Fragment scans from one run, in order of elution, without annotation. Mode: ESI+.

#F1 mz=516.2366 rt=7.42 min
#m/e|RA
259.0529|10
308.2912|18
309.1782|11
322.8037|12
324.2894|18
325.3967|8
340.3801|8
342.2717|10
359.1198|9
370.1218|9
402.1157|11
428.8031|14
430.0846|10
435.1466|18
440.0842|8
473.0528|8
478.0455|16
485.2620|8
496.2432|100
497.0927|19
498.1343|76
499.1710|29

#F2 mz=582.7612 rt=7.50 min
#m/e|RA
302.9261|30
304.0066|10
320.9019|9
402.8006|9
420.9517|13
429.0006|19
429.9137|13
430.7699|9
430.9846|10
431.7876|9
446.9790|97
447.8617|12
449.0174|10
534.9154|13
543.9906|9
547.0344|62
548.1125|26
564.1686|15
564.4971|17
564.7445|12
565.0167|100
566.0957|18

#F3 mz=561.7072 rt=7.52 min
#m/e|RA
238.9812|23
251.0099|33
343.0112|16
343.9660|30
344.9677|100
345.9788|47
372.9000|16
385.9771|22
399.8786|18
416.9591|12
417.8419|16
418.0266|12
435.4922|10
440.8869|27
442.9825|24
444.9871|86
446.0790|39
448.1783|12
450.2096|10
455.9301|16
517.0320|10
524.9346|31

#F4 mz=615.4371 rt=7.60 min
#m/e|RA
188.9627|5
265.0411|7
283.0412|23
284.0568|4
326.9881|9
365.0684|4
376.9484|45
409.0143|13
427.0030|50
428.0322|12
453.0117|40
453.9777|8
471.0232|100
471.9621|22
553.1086|7
571.1954|25
597.1472|62
598.1211|14

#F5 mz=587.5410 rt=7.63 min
#m/e|RA
280.9961|18
283.0575|43
288.0895|8
329.8033|10
348.8308|8
381.0692|9
399.0055|37
400.1639|10
405.9634|31
406.1160|9
406.9334|10
424.9810|17
427.0072|37
442.9711|24
445.0305|100
468.9843|75
470.1020|17
471.0501|19
550.1489|9
568.1652|27
569.0741|11
570.2965|29

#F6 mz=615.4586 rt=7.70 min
#m/e|RA
265.0549|7
283.0845|15
376.9252|22
409.0398|49
410.0597|10
427.0329|56
427.9785|14
453.0079|55
454.0243|12
468.9469|4
471.0242|47
472.0089|9
553.0864|6
571.1624|11
597.1282|100
598.0945|29

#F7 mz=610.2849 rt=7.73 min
#m/e|RA
241.0216|25
269.0368|7
287.0213|34
305.0195|6
413.0066|20
420.9708|4
430.9810|100
431.9421|15
498.1180|5

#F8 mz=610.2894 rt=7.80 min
#m/e|RA
241.0598|31
269.0280|6
287.0190|44
305.0412|8
412.9868|19
430.9586|100
431.9716|24

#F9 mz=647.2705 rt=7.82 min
#m/e|RA
283.0136|9
376.9321|14
427.0270|8
441.0661|33
442.0099|11
453.0230|31
454.0276|9
457.9108|8
459.0764|30
460.0592|7
469.0186|10
471.0583|32
483.9498|10
501.0137|7
501.9325|25
502.9879|14
585.1670|9
603.1234|9
613.9819|5
628.0878|6
629.1390|100
630.2028|23

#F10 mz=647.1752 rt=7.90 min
#m/e|RA
198.9703|14
281.0296|16
282.9463|13
376.9121|13
425.0510|10
427.1049|10
441.0234|38
452.9828|35
454.0052|9
457.0237|21
459.0495|43
468.9963|99
470.0182|25
471.0474|56
472.0316|19
483.9239|12
501.9714|19
503.0157|34
601.1640|11
615.1743|13
629.1644|100
630.1038|33

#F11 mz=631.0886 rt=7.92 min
#m/e|RA
283.0503|7
324.1874|5
376.9339|8
409.0533|4
424.9979|6
427.0064|4
443.0581|28
444.0426|8
452.9832|19
454.0231|6
471.0324|13
487.0146|7
516.2191|100
517.2196|30
518.2488|6
587.1241|5
610.3419|23
611.3197|9
613.1315|25
614.1167|6

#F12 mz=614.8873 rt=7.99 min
#m/e|RA
265.0919|6
281.0291|43
282.0439|7
283.0476|14
294.9254|6
327.0078|20
343.0131|15
409.0526|47
410.0050|6
425.0467|93
426.0421|23
427.0334|72
428.0133|13
452.9696|11
469.0279|92
470.0130|21
471.0143|100
472.0372|18
500.1581|8
569.1074|10
597.1176|35
598.1434|7

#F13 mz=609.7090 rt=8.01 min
#m/e|RA
241.0593|15
268.9842|4
287.0176|47
302.9917|18
413.0259|5
428.9466|23
430.0742|5
430.9984|30
446.9861|100
447.9524|27
448.9929|6
573.0452|12
589.9721|11
590.2719|7
590.9950|53
592.0154|8

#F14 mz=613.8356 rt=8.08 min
#m/e|RA
281.0507|57
282.0350|7
343.0049|6
409.0746|7
425.0207|89
426.0348|24
427.0465|18
431.0205|5
431.9454|5
469.0093|100
469.9932|22
470.9966|15
487.0409|6
500.2344|6
569.1418|24
570.1476|5
597.0986|6

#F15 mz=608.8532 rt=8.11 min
#m/e|RA
256.9787|4
303.0279|24
304.0191|6
320.9934|4
428.0030|9
428.9561|22
430.0531|7
446.9701|100
447.9579|20
573.0691|13
590.1991|7
590.6094|5
591.0056|24

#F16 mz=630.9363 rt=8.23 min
#m/e|RA
281.0385|25
297.9318|15
425.0123|27
441.0174|61
442.0344|34
443.0567|90
444.0554|24
453.0012|32
454.9842|27
460.9731|29
467.9325|16
469.0235|62
485.9209|22
487.0416|23
516.1985|100
517.1689|25
569.1349|12
585.1757|18
587.2211|13
611.1874|12
613.1148|27
614.1892|13

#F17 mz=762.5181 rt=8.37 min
#m/e|RA
225.9410|6
278.9374|21
283.0267|7
352.9386|8
370.9632|13
371.9688|7
422.8937|17
433.9014|6
471.9898|6
503.9890|100
504.9194|12
522.0148|72
522.9481|8
539.9806|29
594.0320|6
597.0900|30
726.1996|26
726.4745|7
743.4373|7
743.9642|6
744.2545|25
745.3702|9

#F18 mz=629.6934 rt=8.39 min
#m/e|RA
280.9863|45
281.9884|8
425.0261|16
431.9963|6
441.0754|100
442.0757|27
443.0886|14
469.0074|71
470.0331|20
471.0538|8
479.2379|17
485.0473|9
496.1992|12
497.2211|66
498.2674|14
503.1427|9
515.2178|23
516.2176|12
569.1050|7
585.1139|35
586.1874|8
610.3160|7

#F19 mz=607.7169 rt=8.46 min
#m/e|RA
173.0472|4
231.1343|5
241.0387|10
259.0601|9
277.0614|100
278.1215|12
279.1200|6
293.0754|5
295.0751|60
296.0605|11
313.1775|4
361.1176|4
415.0772|5
417.2457|5
571.3467|13
572.3409|4
589.3286|59
590.3337|16
590.5214|5

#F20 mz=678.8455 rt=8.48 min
#m/e|RA
329.9849|6
330.9367|11
347.9940|9
348.9784|28
350.0542|14
364.9751|14
365.9875|27
366.9839|100
367.9598|8
384.9434|6
524.0774|40
524.7334|5
525.0914|32
526.0978|7
538.1177|9
550.1254|8
554.1124|10
555.0587|8
567.1008|13
642.0449|9
660.2612|36
661.2878|9

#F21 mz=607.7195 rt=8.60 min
#m/e|RA
223.0531|25
231.9593|26
256.9592|20
267.1602|19
277.1238|42
287.1483|22
292.9974|26
295.0747|47
302.9959|50
354.1156|23
376.9287|19
386.2405|20
410.9478|73
429.0840|68
446.9636|57
460.9962|18
462.0344|17
496.4593|18
572.3229|22
573.2643|100
589.0524|29
590.0292|66

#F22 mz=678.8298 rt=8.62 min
#m/e|RA
272.0849|11
349.9369|28
365.0486|10
365.9391|34
366.9912|100
368.0471|12
388.1883|12
458.0795|12
458.9049|12
524.1466|28
525.0433|30
535.1010|11
561.0967|11
603.2592|14
604.6472|12
641.3702|21
641.9944|11
643.8032|13
659.2748|23
660.3059|31
661.0302|40
676.2630|13

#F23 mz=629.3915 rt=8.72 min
#m/e|RA
306.0826|10
308.9836|11
323.9593|9
408.8966|31
431.9850|14
441.0547|17
453.0095|30
454.0623|10
458.9252|19
484.9819|27
485.1543|16
501.0920|11
515.2939|25
516.1611|54
517.1547|20
535.3993|10
597.1130|100
598.2916|10
609.2148|51
610.1131|10
610.4616|17
611.4600|21

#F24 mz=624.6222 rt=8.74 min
#m/e|RA
287.0231|4
431.0082|9
431.9998|6
494.1913|12
512.2670|100
513.2107|27

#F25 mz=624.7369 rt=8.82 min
#m/e|RA
286.9670|11
412.9209|5
430.9590|41
431.9694|9
494.1925|13
495.1556|5
512.1955|100
513.1825|27
588.1091|5
604.7206|5

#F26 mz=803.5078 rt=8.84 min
#m/e|RA
227.0529|9
275.0219|10
344.9829|10
389.0154|69
389.9822|27
452.9572|11
470.9757|9
487.9300|18
488.9910|12
525.9523|12
558.1241|13
575.2145|100
576.2278|22
611.9595|13
613.9933|10
657.2520|12
743.3754|80
744.2690|18
760.4407|17
783.3609|17
784.1854|24
785.3067|25

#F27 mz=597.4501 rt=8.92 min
#m/e|RA
265.0101|6
283.1078|4
308.9674|6
409.0206|61
410.0180|18
426.9047|7
453.0185|100
454.0208|21
486.1759|18
553.1051|8

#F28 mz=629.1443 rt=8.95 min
#m/e|RA
243.1119|9
277.0731|5
279.0593|30
297.0856|21
408.9790|14
419.1964|5
423.1169|7
441.0396|30
453.0799|26
459.0704|5
467.0881|5
469.0708|4
479.1320|5
496.2285|6
497.1647|8
514.2427|21
515.2511|20
516.1899|9
593.4254|32
597.1136|57
598.1460|13
611.3827|100

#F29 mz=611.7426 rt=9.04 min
#m/e|RA
241.9864|10
261.0394|33
279.1051|87
280.0449|12
288.9739|11
297.0673|23
305.0273|20
308.1772|16
326.1929|10
425.0223|9
431.0142|30
452.9922|10
498.2375|13
500.1477|100
500.3246|21
551.2729|10
575.2886|22
579.1019|36
591.9091|14
593.1434|12
593.4506|14
594.3822|32

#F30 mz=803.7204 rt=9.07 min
#m/e|RA
388.9788|100
389.9865|19
437.0719|5
539.1226|6
575.1887|49
576.2195|11
597.0588|6
641.4144|6
699.4608|5
700.5123|8
723.3064|4
743.3825|65
744.4006|18
745.4448|5
783.3163|17
784.5183|9
785.1375|5
785.5275|5

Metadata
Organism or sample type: Fungi
Mass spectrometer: amaZon X
Preparation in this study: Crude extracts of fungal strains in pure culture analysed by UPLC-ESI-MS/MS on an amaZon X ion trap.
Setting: root endosphere isolate
Method: UPLC-ESI-MS/MS, amaZon X
Material: crude extract of pure fungal culture
Study: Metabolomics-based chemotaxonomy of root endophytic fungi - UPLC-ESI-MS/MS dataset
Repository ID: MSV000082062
